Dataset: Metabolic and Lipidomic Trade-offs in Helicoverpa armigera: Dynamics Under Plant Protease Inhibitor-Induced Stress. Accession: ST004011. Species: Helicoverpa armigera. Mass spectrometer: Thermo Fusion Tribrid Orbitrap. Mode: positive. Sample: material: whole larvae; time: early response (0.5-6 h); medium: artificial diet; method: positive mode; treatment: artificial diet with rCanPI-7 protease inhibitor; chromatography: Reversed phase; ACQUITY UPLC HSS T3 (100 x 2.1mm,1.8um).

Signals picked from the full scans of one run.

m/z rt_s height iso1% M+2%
912.713 808 6.0e5 - -
883.722 808 3.0e5 - -
926.781 808 2.2e5 83 -
907.681 808 2.1e5 55 -
917.667 808 1.4e5 - -
912.683 808 9.8e4 - -
311.185 808 8.5e4 - -
854.665 808 8.1e4 - -
887.675 808 8.0e4 - -
577.869 808 5.0e4 - -
775.670 810 5.4e5 - -
1050.846 810 2.6e5 53 -
954.789 810 1.8e5 62 -
228.190 810 1.7e5 - -
228.441 810 1.0e5 - -
228.194 810 9.5e4 - -
953.794 810 9.0e4 - -
712.682 810 9.0e4 - -
772.683 810 8.7e4 - -
538.539 810 6.2e4 - -
228.444 810 5.7e4 - -
628.500 810 5.3e4 - -
694.635 812 7.0e5 53 -
764.656 812 5.7e5 45 21
812.678 812 3.7e5 54 -
985.710 812 1.7e5 68 -
858.756 812 1.5e5 70 -
638.646 812 1.3e5 - -
822.719 812 1.2e5 72 -
362.926 812 1.0e5 - -
555.856 812 9.0e4 - -
922.807 812 7.6e4 - -
371.316 812 6.6e4 - -
689.570 814 3.5e5 - -
893.790 814 1.9e5 - -
635.598 814 1.7e5 - -
829.680 814 1.5e5 - -
944.810 814 1.4e5 - -
832.739 814 1.4e5 - -
938.782 814 8.0e4 - -
831.667 814 7.2e4 - -
496.421 814 5.4e4 - -
918.801 816 1.0e6 24 -
879.706 816 9.1e5 63 -
710.630 816 5.2e5 47 -
937.827 816 3.0e5 36 -
721.578 816 2.8e5 41 -
855.745 816 2.3e5 82 -
610.578 816 2.3e5 47 -
905.722 816 2.1e5 89 -
882.764 816 1.9e5 - -
810.719 816 1.9e5 49 -
853.690 816 1.3e5 69 -
715.585 816 8.7e4 - -
966.785 816 8.5e4 - -
716.523 816 7.4e4 - -
984.799 816 6.4e4 - -
584.562 816 5.8e4 - -
900.766 818 9.7e5 72 -
736.646 818 2.8e5 51 -
652.625 818 1.9e5 - -
430.914 818 1.9e5 - -
636.592 818 1.6e5 - -
465.143 818 9.3e4 - -
968.798 818 6.5e4 - -
488.873 818 6.4e4 - -
682.635 818 5.8e4 - -
784.682 819 4.5e5 60 18
838.693 819 1.1e5 - -
498.902 819 1.1e5 - -
793.633 819 9.6e4 - -
758.667 819 5.3e4 - -
810.698 821 7.0e5 57 -
848.735 821 5.2e5 48 -
838.630 821 4.6e5 49 -
841.690 821 4.4e5 53 -
700.624 821 2.7e5 38 -
807.829 821 2.3e5 66 -
726.640 821 2.0e5 - -
832.703 821 1.8e5 - -
883.681 821 1.6e5 86 -
846.293 821 1.5e5 - -
420.885 821 1.1e5 - -
857.753 821 7.2e4 - -
1001.827 821 5.6e4 - -
652.661 823 8.8e5 57 -
791.637 823 5.8e5 - -
906.260 823 3.3e5 71 74
708.651 823 1.7e5 - -
1010.816 823 1.3e5 - -
748.623 823 8.6e4 - -
871.740 825 8.4e5 75 -
782.645 825 7.6e5 51 -
774.638 825 7.4e5 49 12
814.692 825 6.4e5 52 16
914.836 825 6.1e5 - -
970.861 825 2.4e5 83 -
333.300 825 2.0e5 - -
809.652 825 1.9e5 45 -
846.724 825 1.8e5 - -
724.646 825 1.7e5 - -
533.341 825 1.7e5 90 -
923.040 825 1.6e5 - -
202.078 825 1.6e5 - -
837.716 825 1.6e5 - -
1055.712 825 1.5e5 - -
295.227 825 1.4e5 - -
698.630 825 1.4e5 - -
312.165 825 1.2e5 - -
977.696 825 1.1e5 85 -
907.622 825 1.0e5 - -
297.242 825 8.6e4 - -
600.469 825 8.5e4 - -
352.898 825 8.0e4 102 -
226.951 825 7.8e4 - -
909.696 827 9.0e5 65 -
858.719 827 5.3e5 59 -
889.717 827 4.3e5 35 -
987.725 827 3.2e5 52 -
961.709 827 3.0e5 59 -
1052.861 827 2.9e5 66 -
228.694 827 2.9e5 - -
1026.845 827 2.7e5 70 55
956.805 827 2.2e5 54 -
955.810 827 2.2e5 - -
222.190 827 2.1e5 - -
889.690 827 2.0e5 - -
615.499 827 1.9e5 - -
228.697 827 1.9e5 - -
489.315 827 1.9e5 50 -
228.944 827 1.8e5 - -
962.840 827 1.8e5 - -
670.635 827 1.7e5 - -
570.458 827 1.6e5 - -
824.734 827 1.4e5 - -
222.193 827 1.4e5 - -
575.504 827 1.3e5 - -
601.520 827 1.3e5 - -
228.948 827 1.3e5 - -
836.714 827 1.3e5 - -
1123.701 827 1.2e5 - -
222.444 827 1.1e5 - -
906.619 827 9.6e4 - -
914.739 829 9.7e5 - -
888.715 829 7.9e5 47 19
888.725 829 7.5e5 49 20
940.799 829 5.2e5 - -
812.620 829 3.8e5 60 -
914.713 829 3.6e5 58 -
929.798 829 3.5e5 - -
888.701 829 2.5e5 65 -
750.661 829 2.5e5 73 -
899.762 829 2.0e5 - -
792.640 829 1.5e5 - -
919.683 829 1.4e5 - -
599.381 829 1.2e5 - -
222.441 829 1.2e5 - -
467.803 829 1.0e5 - -
287.222 829 7.0e4 - -
866.724 830 5.1e5 58 -
696.651 830 2.9e5 - -
197.081 830 2.5e5 - -
812.598 830 1.6e5 - -
603.441 830 1.5e5 - -
885.601 830 1.1e5 - -
535.378 830 9.8e4 - -
714.555 830 9.7e4 - -
764.608 830 9.5e4 - -
945.756 830 8.7e4 - -
840.707 832 5.9e5 58 -
868.681 832 3.4e5 70 -
776.677 832 3.0e5 73 -
833.585 832 2.4e5 77 -
897.695 832 1.9e5 - -
645.488 832 1.7e5 - -
467.316 832 1.4e5 - -
203.163 832 1.2e5 - -
713.551 832 1.2e5 - -
203.166 832 9.2e4 - -
311.185 832 8.3e4 - -
634.541 832 7.0e4 - -
203.413 832 6.9e4 - -
203.416 832 5.8e4 - -
850.750 834 7.8e5 48 16
881.722 834 6.8e5 - -
882.732 834 6.7e5 68 -
802.693 834 5.7e5 59 -
907.737 834 3.9e5 86 36
855.706 834 1.5e5 - -
717.601 834 1.5e5 - -
994.820 834 1.1e5 - -
963.842 834 1.1e5 - -
365.106 834 8.6e4 - -
696.687 834 7.0e4 - -
738.661 836 7.9e5 55 21
789.682 836 7.1e5 - -
928.797 836 4.1e5 - -
786.697 836 3.7e5 60 -
722.666 836 3.3e5 51 -
743.616 836 1.1e5 - -
593.598 836 5.8e4 - -
828.708 838 5.1e5 61 -
555.856 838 8.3e4 - -
712.661 838 7.0e4 - -
812.713 840 6.8e5 60 -
834.720 840 2.5e5 - -
738.677 840 1.9e5 43 -
864.645 840 1.8e5 76 -
769.632 840 1.7e5 - -
831.696 840 1.0e5 - -
979.711 840 9.5e4 - -
584.474 840 9.0e4 - -
638.608 840 8.3e4 - -
772.649 842 1.1e6 79 -
821.663 842 1.0e6 59 -
911.711 842 7.2e5 69 -
916.851 842 6.2e5 61 -
937.727 842 5.5e5 - -
938.730 842 5.3e5 - -
916.840 842 5.1e5 74 -
963.722 842 3.2e5 45 -
980.279 842 3.1e5 59 73
918.754 842 3.0e5 - -
1054.877 842 2.3e5 49 -
838.728 842 2.2e5 64 -
726.661 842 2.2e5 59 -
777.604 842 2.2e5 49 -
885.696 842 1.4e5 - -
859.681 842 1.1e5 - -
1001.850 842 1.0e5 - -
650.645 842 8.6e4 - -
964.854 842 8.2e4 - -
229.452 842 8.0e4 - -
591.499 842 7.5e4 - -
556.443 842 7.3e4 - -
854.724 844 1.0e6 50 -
867.776 844 5.2e5 - -
873.755 844 4.4e5 52 -
891.836 844 3.5e5 - -
917.842 844 2.8e5 - -
222.694 844 2.3e5 - -
989.739 844 2.2e5 83 -
229.197 844 2.0e5 - -
1028.863 844 1.9e5 77 -
617.514 844 1.7e5 - -
229.201 844 1.5e5 - -
222.697 844 1.4e5 - -
305.269 844 1.4e5 - -
222.944 844 1.4e5 - -
229.448 844 1.2e5 - -
891.716 844 1.2e5 - -
953.696 844 1.0e5 - -
1096.754 844 9.8e4 - -
628.500 844 9.1e4 - -
429.089 844 8.4e4 - -
222.948 844 7.6e4 - -
394.353 844 6.7e4 - -
279.159 844 6.6e4 - -
473.399 844 6.5e4 - -
852.768 845 4.3e5 50 -
880.790 845 3.8e5 - -
835.861 845 2.6e5 70 -
957.824 845 1.7e5 95 -
890.700 845 1.6e5 - -
969.824 845 1.3e5 - -
847.679 847 8.0e5 60 -
752.677 847 7.7e5 50 40
967.699 847 2.4e5 - -
947.768 847 2.4e5 57 -
728.656 847 1.0e5 - -
512.416 847 8.6e4 - -
915.686 849 2.8e5 - -
902.720 849 1.9e5 - -
907.807 849 1.5e5 - -
223.687 849 9.4e4 - -
889.671 849 9.4e4 - -
1134.696 849 9.3e4 - -
672.597 851 9.1e5 50 -
835.680 851 9.0e5 41 14
909.750 851 4.0e5 - -
910.752 851 3.9e5 - -
680.693 851 1.7e5 - -
655.570 851 1.0e5 - -
935.770 851 1.0e5 - -
784.652 851 9.4e4 - -
881.791 851 9.0e4 - -
665.460 851 6.6e4 - -
320.288 851 5.1e4 - -
809.666 853 2.5e5 67 -
801.686 853 1.4e5 - -
984.860 853 1.1e5 - -
616.568 853 6.8e4 - -
854.457 853 6.8e4 - -
913.726 854 3.2e5 - -
949.786 854 2.9e5 44 -
1055.300 854 2.6e5 - -
939.735 854 1.8e5 - -
724.684 854 1.8e5 61 -
482.405 854 1.2e5 - -
920.771 858 7.0e5 - -
547.472 858 4.6e5 - -
211.183 858 4.2e5 - -
972.860 858 3.9e5 26 -
684.651 858 3.6e5 - -
211.186 858 2.9e5 - -
814.728 858 2.1e5 - -
896.674 860 8.5e5 - -
464.143 860 4.3e5 - -
224.445 863 9.2e5 - -
937.799 863 6.0e5 - -
1035.853 863 5.3e5 - -
203.085 863 4.7e5 - -
511.327 863 4.6e5 - -
1000.819 863 4.3e5 - -
936.801 863 3.6e5 - -
969.714 865 1.1e6 58 -
896.852 865 9.2e5 - -
888.861 865 6.9e5 - -
917.700 865 6.5e5 - -
217.687 865 3.5e5 - -
958.786 867 8.5e5 - -
918.703 867 6.9e5 - -
1128.316 867 6.8e5 76 97
754.692 867 4.8e5 - -
573.488 867 3.0e5 - -
217.938 867 2.3e5 - -
319.284 868 3.7e5 - -
881.748 868 3.4e5 - -
932.828 870 8.6e5 - -
933.831 870 8.4e5 - -
686.612 870 4.4e5 - -
338.342 870 4.3e5 - -
970.844 870 3.9e5 - -
880.466 875 1.0e6 - -
898.868 875 9.0e5 - -
881.483 875 7.2e5 - -
1010.850 875 4.7e5 - -
865.177 877 9.9e5 - -
906.830 877 9.8e5 - -
890.849 877 9.4e5 - -
855.742 877 8.3e5 - -
224.949 877 7.7e5 - -
218.445 877 7.2e5 - -
891.839 877 6.5e5 - -
866.165 877 5.1e5 - -
694.671 877 4.9e5 - -
938.817 877 4.1e5 - -
446.120 877 3.0e5 - -
872.693 878 1.1e6 - -
224.945 878 1.0e6 - -
218.442 878 1.0e6 - -
898.690 878 8.3e5 - -
907.845 878 6.4e5 - -
221.407 878 3.2e5 - -
872.679 880 9.7e5 - -
903.801 880 8.7e5 - -
960.802 880 8.3e5 69 -
782.724 880 7.9e5 - -
939.817 880 4.8e5 - -
873.837 882 9.6e5 - -
934.786 882 6.1e5 69 -
919.715 882 5.1e5 - -
927.804 884 1.0e6 - -
882.762 884 7.9e5 - -
972.861 884 7.4e5 - -
1037.868 884 3.3e5 - -
865.726 885 5.6e5 - -
218.946 892 1.0e6 - -
882.511 892 1.0e6 - -
867.164 892 8.3e5 - -
963.819 892 6.4e5 - -
212.191 892 3.2e5 - -
225.199 894 9.7e5 - -
225.202 894 6.9e5 - -
218.949 894 6.8e5 - -
225.449 894 6.6e5 - -
949.864 894 5.5e5 - -
225.453 894 4.0e5 - -
936.802 896 1.0e6 53 -
203.085 896 7.9e5 - -
962.818 896 6.2e5 - -
1012.866 897 4.1e5 - -
874.694 899 9.7e5 - -
1000.892 899 7.1e5 64 -
900.705 899 4.9e5 - -
874.908 899 4.5e5 - -
853.727 901 9.9e5 70 -
948.859 901 8.0e5 - -
929.824 901 7.8e5 - -
974.876 901 7.4e5 66 -
844.681 902 3.3e5 - -
551.504 906 2.9e5 - -
219.701 906 2.0e5 - -
219.202 907 6.9e5 - -
881.817 907 4.8e5 - -
225.957 907 2.8e5 - -
854.801 909 7.1e5 - -
219.453 909 4.2e5 - -
225.706 909 4.1e5 - -
964.834 909 3.2e5 92 -
